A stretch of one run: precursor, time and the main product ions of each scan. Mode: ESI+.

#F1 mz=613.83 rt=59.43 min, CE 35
**abundant, >50%** 314.319,468.393,584.531,595.231,596.192
**less abundant, 10-50%** 300.192,367.318,372.413,383.374,410.307,425.041,441.741,461.946,469.121,553.320,571.962,597.557

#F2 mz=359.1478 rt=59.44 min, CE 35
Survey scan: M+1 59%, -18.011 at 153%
**abundant, >50%** 341.285
**less abundant, 10-50%** 197.243,233.269,313.320,323.298,327.404,332.085,340.101,342.219
**low abundance, <10%** 136.048,163.203,196.141,213.977,250.164,254.180,264.077,265.218,285.004,299.184,315.345,329.093,350.114

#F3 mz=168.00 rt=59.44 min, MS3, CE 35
**abundant, >50%** 109.946,126.027,149.981
**less abundant, 10-50%** 122.062,127.042,137.940
**low abundance, <10%** 98.053,107.906,124.909,140.027

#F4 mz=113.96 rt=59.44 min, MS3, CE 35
**abundant, >50%** 95.918

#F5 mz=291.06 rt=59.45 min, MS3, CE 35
**abundant, >50%** 263.064
**less abundant, 10-50%** 281.144

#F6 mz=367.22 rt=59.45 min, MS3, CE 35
**abundant, >50%** 296.280,349.118
**less abundant, 10-50%** 276.859,331.145,336.826
**low abundance, <10%** 172.295,181.247,247.279,252.776,258.624,279.251,294.899,296.946,300.789

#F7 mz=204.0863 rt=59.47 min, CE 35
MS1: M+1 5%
**abundant, >50%** 113.898,167.904
**less abundant, 10-50%** 95.937,125.967,138.005,143.897,150.017,156.057,185.999
**low abundance, <10%** 83.923,110.022,122.098,126.979,144.984,162.098,174.038

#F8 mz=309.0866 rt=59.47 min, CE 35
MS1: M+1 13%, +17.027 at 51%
**abundant, >50%** 291.138

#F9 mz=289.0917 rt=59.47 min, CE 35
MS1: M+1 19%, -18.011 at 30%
**abundant, >50%** 127.075,271.023
**less abundant, 10-50%** 193.057,199.187,200.137,208.197,222.909,243.278,253.055,279.837
**low abundance, <10%** 144.902,155.171,178.944,187.014,195.023,215.106,219.219,224.883,229.261,241.041,258.896,261.141

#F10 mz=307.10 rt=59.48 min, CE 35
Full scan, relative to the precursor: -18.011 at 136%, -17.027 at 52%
**abundant, >50%** 289.055
**less abundant, 10-50%** 144.929,211.010,242.980,259.002,260.896,271.044,279.172
**low abundance, <10%** 127.029,150.809,164.877,167.012,171.073,192.881,193.798,202.243,207.149,229.101,241.040,247.218,262.144,264.876

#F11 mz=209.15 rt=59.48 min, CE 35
**abundant, >50%** 191.002
**less abundant, 10-50%** 112.946,152.912,162.824
**low abundance, <10%** 120.971,123.038,126.862,132.884,135.052,139.080,146.876,149.090,150.966,162.007,167.096,168.111

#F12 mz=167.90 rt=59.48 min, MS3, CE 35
**abundant, >50%** 109.957,125.975,149.986
**less abundant, 10-50%** 126.954
**low abundance, <10%** 95.936,97.911,108.039,109.056,123.804,137.941

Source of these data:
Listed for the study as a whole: food metagenome, blank sample
Instrument: LTQ-FT (Thermo Fisher Scientific)
Sample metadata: organism: food metagenome; food: Honey
Title: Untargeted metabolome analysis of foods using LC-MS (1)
